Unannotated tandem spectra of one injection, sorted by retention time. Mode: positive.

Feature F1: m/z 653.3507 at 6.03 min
109.047,0.26
125.057,0.27
126.102,0.21
161.073,0.20
173.116,0.21
211.083,0.27
254.074,0.23
277.122,0.24
285.126,0.29
293.140,0.20
299.113,0.24
299.851,0.29
335.192,0.22
357.206,0.21
361.245,0.29
390.974,0.30
411.233,0.26
421.297,0.24
438.315,0.25
463.186,0.22
483.303,0.22
487.388,0.22
507.256,0.27
524.402,0.23
526.269,0.32
547.923,0.26
557.323,0.22
597.193,0.26
607.766,0.21
607.840,0.29
636.364,0.22
640.359,0.22
649.421,0.22
651.353,0.24
651.392,0.36
653.347,1.00

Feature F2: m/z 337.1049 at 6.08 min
136.939,0.21
152.120,0.20
153.908,0.05
178.170,0.18
193.126,0.27
194.154,0.15
195.068,0.43
241.084,0.27
247.101,0.17
258.138,0.26
271.056,0.20
281.078,0.26
316.161,0.29
319.189,0.19
321.191,0.18
335.192,0.16
335.229,0.15
335.342,0.12
337.106,1.00

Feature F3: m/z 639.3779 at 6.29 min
97.101,0.38
122.067,0.38
129.089,0.49
132.889,0.51
159.080,0.49
167.100,0.57
199.063,0.45
209.087,0.40
213.135,0.58
237.115,0.46
261.180,0.40
309.206,0.43
309.931,0.48
310.180,0.48
315.174,0.38
333.299,0.55
365.817,0.55
373.109,0.40
373.274,0.38
419.240,0.40
421.224,0.52
424.200,0.43
439.057,0.46
454.314,0.46
467.310,0.40
537.296,0.43
596.318,0.43
601.396,0.48
623.091,0.40
627.843,0.45
636.376,0.45
636.811,0.49
637.337,0.62
637.393,0.62
637.782,0.46
639.384,1.00

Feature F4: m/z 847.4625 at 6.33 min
209.082,0.19
211.137,0.14
263.073,0.16
283.081,0.15
283.151,0.15
301.270,0.15
312.116,0.19
314.301,0.22
340.106,0.15
347.220,0.17
353.262,0.18
407.133,0.19
463.272,0.17
467.267,0.21
475.278,0.17
485.364,0.17
495.263,0.16
496.656,0.25
497.295,0.23
523.956,0.15
549.300,0.16
549.332,0.17
563.977,0.15
591.223,0.31
592.245,0.22
594.408,0.16
607.320,0.15
647.328,0.23
659.369,0.19
740.192,0.23
769.335,0.20
780.305,0.16
799.959,0.22
807.989,0.19
832.019,0.17
847.471,1.00

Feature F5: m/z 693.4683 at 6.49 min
95.092,0.10
111.074,0.09
161.083,0.09
184.071,0.21
187.145,0.09
191.144,0.11
193.029,0.10
230.144,0.09
247.132,0.09
267.177,0.12
272.089,0.10
283.014,0.12
337.189,0.12
338.038,0.08
350.139,0.12
380.239,0.08
383.231,0.11
420.243,0.09
425.181,0.11
461.306,0.11
467.313,0.08
472.333,0.10
481.291,0.13
509.303,0.08
532.349,0.09
534.773,0.10
549.336,0.08
555.345,0.09
559.257,0.09
589.736,0.10
599.229,0.08
630.444,0.08
660.076,0.08
664.776,0.10
681.828,0.09
693.474,1.00

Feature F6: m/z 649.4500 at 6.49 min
133.086,0.12
135.094,0.12
179.138,0.09
185.126,0.08
231.218,0.09
245.226,0.09
253.145,0.10
259.092,0.08
272.200,0.09
279.177,0.08
301.100,0.09
305.164,0.09
307.153,0.09
311.089,0.09
316.178,0.09
337.061,0.10
363.170,0.08
379.230,0.15
380.266,0.10
390.163,0.09
391.284,0.09
419.211,0.12
439.336,0.09
465.808,0.11
479.253,0.14
480.278,0.09
501.411,0.12
547.205,0.11
593.393,0.10
594.213,0.09
622.767,0.09
630.344,0.10
647.336,0.22
647.374,0.17
647.413,0.18
649.450,1.00

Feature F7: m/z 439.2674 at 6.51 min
85.095,0.26
90.976,0.28
128.104,0.14
169.119,0.22
170.997,0.21
189.117,0.19
193.123,0.16
199.096,0.08
201.127,0.17
207.048,0.13
227.091,0.18
229.175,0.14
233.069,0.19
239.124,0.42
239.152,0.27
252.920,0.05
277.217,0.10
285.010,0.14
291.679,0.18
341.190,0.10
356.217,0.17
370.167,0.18
376.679,0.26
393.209,0.25
395.127,0.17
397.113,0.18
402.232,0.16
403.240,0.18
422.303,0.15
425.217,0.17
429.656,0.13
436.278,0.13
437.335,0.22
439.266,1.00

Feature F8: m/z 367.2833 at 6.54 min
181.058,0.27
227.172,0.15
237.038,0.17
245.021,0.11
263.082,0.24
281.158,0.15
284.081,0.20
321.209,0.12
325.208,0.15
332.322,0.20
336.137,0.32
351.303,0.20
359.952,0.16
365.246,0.30
365.273,0.14
367.280,1.00

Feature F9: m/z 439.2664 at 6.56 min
89.059,0.16
146.993,0.12
184.095,0.15
199.099,0.19
201.108,0.11
201.145,0.13
215.143,0.12
231.048,0.16
233.045,0.16
234.180,0.18
247.173,0.12
251.080,0.19
263.076,0.23
267.164,0.19
267.230,0.14
279.231,0.18
281.111,0.12
296.162,0.11
303.115,0.11
316.664,0.23
325.136,0.12
338.115,0.15
339.277,0.18
380.298,0.14
385.250,0.16
392.168,0.15
419.158,0.14
420.337,0.14
421.217,0.13
421.260,0.18
423.356,0.14
427.080,0.11
436.753,0.19
437.219,0.16
437.282,0.13
439.265,1.00

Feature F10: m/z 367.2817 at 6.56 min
227.064,0.25
231.058,0.17
236.992,0.18
241.031,0.13
245.068,0.17
261.064,0.12
327.067,0.14
331.284,0.23
348.327,0.09
349.141,0.13
365.131,0.16
365.185,0.16
365.259,0.16
367.283,1.00

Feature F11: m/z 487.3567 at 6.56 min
107.087,0.24
125.098,0.21
149.019,0.15
173.131,0.12
189.002,0.15
206.080,0.24
217.078,0.15
221.114,0.13
247.170,0.14
251.115,0.22
255.234,0.13
263.302,0.18
273.098,0.14
289.205,0.17
291.224,0.15
299.261,0.16
310.113,0.14
329.159,0.13
329.192,0.13
334.681,0.20
362.844,0.21
366.297,0.18
368.266,0.12
413.838,0.12
421.215,0.22
421.277,0.15
438.327,0.21
439.796,0.23
446.971,0.13
449.327,0.12
459.277,0.12
466.298,0.17
483.054,0.17
485.331,0.15
485.359,0.26
487.361,1.00

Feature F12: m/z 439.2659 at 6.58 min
125.097,0.22
133.088,0.24
162.136,0.19
183.143,0.26
190.115,0.21
193.114,0.24
199.144,0.12
224.153,0.22
235.183,0.20
239.152,0.17
239.179,0.17
251.092,0.11
253.164,0.28
263.101,0.24
264.087,0.21
277.234,0.16
353.149,0.17
355.116,0.17
385.148,0.15
408.857,0.15
416.495,0.27
417.459,0.21
419.292,0.21
421.239,0.17
421.276,0.20
421.346,0.20
422.356,0.21
423.326,0.22
437.326,0.26
439.265,1.00

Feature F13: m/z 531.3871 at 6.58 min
89.053,0.13
169.122,0.09
173.142,0.12
189.098,0.09
201.139,0.11
213.112,0.10
215.143,0.12
227.136,0.08
231.118,0.10
241.068,0.11
250.156,0.09
270.138,0.08
299.247,0.09
303.180,0.09
305.212,0.09
324.339,0.11
341.271,0.13
373.223,0.09
384.327,0.10
400.883,0.10
417.231,0.11
419.235,0.16
428.847,0.10
460.510,0.11
466.315,0.08
466.345,0.08
469.343,0.13
485.780,0.10
489.518,0.12
492.297,0.17
496.362,0.09
511.382,0.09
514.742,0.09
520.664,0.11
523.290,0.09
531.384,1.00

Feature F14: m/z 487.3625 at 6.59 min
93.068,0.15
119.082,0.15
123.114,0.17
133.088,0.13
158.096,0.13
171.091,0.19
183.118,0.18
193.142,0.19
209.897,0.17
211.064,0.13
233.093,0.18
233.774,0.14
237.081,0.15
241.148,0.16
283.171,0.14
283.201,0.16
317.198,0.14
327.250,0.16
333.251,0.18
334.255,0.15
351.325,0.13
361.154,0.16
375.925,0.16
392.854,0.13
407.019,0.16
414.129,0.14
441.329,0.20
444.284,0.16
449.318,0.14
450.814,0.22
468.334,0.20
469.356,0.13
484.819,0.19
485.290,0.17
485.354,0.29
487.359,1.00

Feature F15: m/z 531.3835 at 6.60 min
109.091,0.14
136.006,0.08
153.074,0.07
163.116,0.08
167.105,0.07
178.034,0.07
209.150,0.08
211.081,0.08
227.018,0.10
227.127,0.10
288.849,0.07
307.177,0.08
308.096,0.12
349.092,0.06
373.893,0.07
374.178,0.13
394.853,0.08
396.834,0.09
415.252,0.11
415.281,0.09
421.992,0.11
429.313,0.07
435.878,0.11
445.258,0.06
464.214,0.06
470.802,0.07
471.044,0.07
497.800,0.09
512.372,0.09
513.816,0.08
514.335,0.07
515.357,0.08
526.031,0.07
529.256,0.14
529.351,0.08
531.387,1.00

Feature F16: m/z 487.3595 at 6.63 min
109.101,0.09
113.130,0.13
175.133,0.10
229.093,0.09
231.124,0.12
237.234,0.13
242.281,0.11
268.275,0.11
282.143,0.10
290.211,0.13
290.904,0.11
299.168,0.11
309.303,0.10
311.074,0.11
323.181,0.14
324.679,0.12
329.137,0.19
330.754,0.12
347.101,0.10
383.242,0.10
395.237,0.11
397.850,0.14
404.984,0.14
406.204,0.10
412.833,0.13
421.296,0.14
427.355,0.14
437.218,0.14
441.287,0.12
443.226,0.12
445.283,0.15
467.336,0.10
471.191,0.13
471.305,0.14
485.270,0.13
487.359,1.00

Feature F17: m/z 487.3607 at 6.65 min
99.044,0.12
117.089,0.09
184.031,0.11
208.118,0.06
210.047,0.10
211.030,0.09
233.078,0.06
233.169,0.06
237.219,0.08
246.075,0.07
283.272,0.06
289.134,0.07
307.181,0.08
311.904,0.11
313.260,0.08
326.153,0.08
327.117,0.09
329.170,0.06
333.182,0.10
336.162,0.10
351.310,0.10
397.184,0.06
401.259,0.12
408.339,0.06
429.322,0.08
441.275,0.08
455.818,0.13
462.273,0.08
465.310,0.09
469.313,0.06
471.347,0.09
484.328,0.08
484.797,0.10
485.284,0.08
485.447,0.11
487.362,1.00

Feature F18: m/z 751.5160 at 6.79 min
139.077,0.12
151.109,0.08
169.101,0.11
187.142,0.10
217.146,0.11
221.087,0.09
228.076,0.11
229.145,0.10
266.218,0.09
268.295,0.08
268.928,0.09
275.198,0.12
308.278,0.13
369.172,0.10
371.179,0.10
374.186,0.11
398.276,0.11
399.063,0.10
399.222,0.11
437.341,0.08
454.343,0.09
471.792,0.09
481.273,0.09
509.110,0.09
527.763,0.16
548.328,0.10
575.398,0.09
593.189,0.08
599.770,0.11
602.978,0.11
689.446,0.08
700.423,0.14
701.488,0.11
725.392,0.08
749.474,0.09
751.516,1.00

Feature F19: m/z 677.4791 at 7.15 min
169.989,0.13
213.049,0.11
233.094,0.10
243.170,0.16
254.154,0.11
293.202,0.20
320.810,0.10
361.204,0.13
365.136,0.13
385.161,0.13
393.282,0.11
407.347,0.10
416.233,0.15
423.316,0.16
447.267,0.16
454.379,0.13
458.809,0.14
474.341,0.13
476.221,0.14
488.780,0.17
489.163,0.12
498.430,0.16
515.368,0.14
525.239,0.14
545.806,0.14
558.741,0.11
566.711,0.18
572.309,0.13
615.446,0.14
616.341,0.13
635.211,0.16
645.420,0.14
653.393,0.19
656.175,0.15
675.481,0.11
677.482,1.00

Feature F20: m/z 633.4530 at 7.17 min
151.114,0.13
163.152,0.07
224.002,0.09
227.127,0.07
237.170,0.10
239.007,0.08
295.107,0.08
304.166,0.12
305.028,0.06
311.191,0.06
324.153,0.06
344.783,0.06
361.188,0.06
371.295,0.06
381.289,0.06
409.192,0.08
415.253,0.06
430.326,0.06
437.236,0.07
457.290,0.09
463.332,0.11
474.318,0.08
475.329,0.09
477.342,0.08
518.536,0.08
571.412,0.07
589.365,0.08
594.394,0.06
613.376,0.07
613.430,0.06
614.452,0.06
616.334,0.07
629.410,0.07
631.460,0.07
631.896,0.08
633.453,1.00

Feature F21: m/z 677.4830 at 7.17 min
125.100,0.13
164.960,0.13
179.120,0.19
179.862,0.15
184.074,0.14
201.125,0.09
231.151,0.13
241.195,0.10
269.167,0.15
281.077,0.18
291.230,0.09
319.185,0.11
349.272,0.11
393.150,0.17
417.317,0.12
455.312,0.15
469.335,0.12
472.286,0.11
485.350,0.10
498.744,0.11
505.294,0.16
525.662,0.10
529.536,0.14
563.878,0.17
574.869,0.11
587.413,0.11
613.312,0.11
626.027,0.12
645.358,0.16
655.409,0.16
663.448,0.13
667.702,0.15
673.924,0.12
675.365,0.11
675.443,0.12
677.476,1.00

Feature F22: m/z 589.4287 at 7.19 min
101.064,0.09
140.067,0.08
175.078,0.07
176.991,0.05
197.951,0.06
199.020,0.07
238.133,0.07
247.076,0.06
254.204,0.07
269.196,0.07
270.311,0.07
287.068,0.05
293.031,0.07
318.221,0.05
328.278,0.07
333.272,0.07
338.166,0.05
381.261,0.05
381.354,0.07
393.189,0.07
395.245,0.06
409.292,0.04
419.288,0.06
423.163,0.07
434.769,0.06
451.254,0.04
461.280,0.08
471.390,0.07
503.902,0.11
505.696,0.05
564.312,0.05
586.288,0.06
586.486,0.06
586.853,0.11
587.441,0.08
589.428,1.00

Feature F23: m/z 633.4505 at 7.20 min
97.066,0.18
175.115,0.22
219.122,0.13
252.132,0.19
272.059,0.15
273.098,0.13
302.917,0.11
347.071,0.12
353.257,0.16
354.280,0.25
380.895,0.20
398.240,0.13
407.268,0.11
411.346,0.13
424.364,0.13
428.365,0.13
431.292,0.10
443.348,0.13
453.253,0.15
456.404,0.16
461.502,0.26
471.762,0.25
493.363,0.20
530.246,0.13
545.496,0.11
548.291,0.10
548.846,0.18
557.210,0.11
564.302,0.12
570.336,0.10
587.335,0.14
612.276,0.15
617.322,0.13
630.494,0.13
631.424,0.20
633.456,1.00

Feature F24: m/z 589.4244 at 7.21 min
118.087,0.11
121.096,0.08
135.088,0.09
165.083,0.09
185.154,0.09
217.164,0.09
263.169,0.08
273.154,0.10
277.185,0.08
279.151,0.08
289.151,0.07
307.150,0.11
333.070,0.09
353.190,0.07
371.243,0.09
375.104,0.07
393.348,0.08
411.365,0.18
412.353,0.07
426.262,0.07
427.352,0.07
434.205,0.09
443.206,0.07
443.267,0.08
457.265,0.07
476.220,0.07
529.578,0.18
531.541,0.11
546.195,0.10
568.427,0.07
569.324,0.10
569.396,0.09
570.727,0.09
571.393,0.07
575.093,0.07
589.429,1.00

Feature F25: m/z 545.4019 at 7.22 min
158.929,0.07
159.102,0.07
168.121,0.12
174.000,0.06
191.185,0.09
195.035,0.05
209.157,0.11
234.180,0.06
242.171,0.13
263.089,0.05
267.161,0.08
269.186,0.07
285.192,0.11
295.224,0.07
302.166,0.13
336.816,0.07
349.182,0.17
364.013,0.08
372.701,0.13
383.296,0.07
420.145,0.09
425.317,0.09
433.260,0.06
439.354,0.06
447.089,0.05
453.304,0.06
457.039,0.08
526.343,0.11
526.388,0.07
526.992,0.06
530.027,0.09
539.648,0.05
542.376,0.08
543.132,0.06
543.378,0.07
545.403,1.00

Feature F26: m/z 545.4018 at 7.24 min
99.082,0.18
145.099,0.19
172.121,0.13
198.782,0.03
205.030,0.06
205.986,0.07
249.102,0.11
263.092,0.09
267.950,0.14
273.125,0.09
289.137,0.15
291.163,0.09
311.195,0.08
317.167,0.13
319.110,0.09
347.213,0.08
355.109,0.08
383.091,0.18
383.204,0.12
383.310,0.09
387.238,0.11
390.258,0.07
401.231,0.09
410.676,0.09
422.234,0.13
438.452,0.08
443.156,0.06
447.177,0.16
452.762,0.12
500.342,0.13
512.320,0.15
516.317,0.08
530.848,0.12
531.270,0.07
543.299,0.07
545.402,1.00

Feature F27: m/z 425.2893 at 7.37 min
114.098,0.08
158.994,0.10
165.088,0.10
173.092,0.08
189.158,0.11
235.049,0.04
251.184,0.09
256.157,0.07
299.254,0.13
305.202,0.14
326.236,0.06
335.304,0.07
374.163,0.07
397.244,0.09
408.668,0.05
409.337,0.10
415.833,0.07
423.302,0.08
423.355,0.10
425.287,1.00

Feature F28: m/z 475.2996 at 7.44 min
81.024,0.29
158.121,0.22
173.079,0.22
191.141,0.08
203.146,0.19
251.020,0.12
251.047,1.00
251.086,0.17
257.159,0.16
291.206,0.23
293.211,0.28
307.107,0.30
307.143,0.18
308.115,0.28
313.270,0.22
362.840,0.12
363.169,0.31
363.382,0.16
364.118,0.20
364.172,0.17
365.188,0.18
368.453,0.09
403.203,0.21
410.167,0.21
415.309,0.12
419.231,0.31
420.241,0.50
421.247,0.11
441.342,0.21
449.289,0.17
463.228,0.20
465.073,0.26
472.311,0.12
473.316,0.23

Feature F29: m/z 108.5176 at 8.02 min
99.513,1.00
108.520,0.37

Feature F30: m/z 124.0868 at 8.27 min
93.956,0.12
124.088,1.00

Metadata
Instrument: maXis
Run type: blank
Method: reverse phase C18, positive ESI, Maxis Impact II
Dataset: Lululemon clothes study
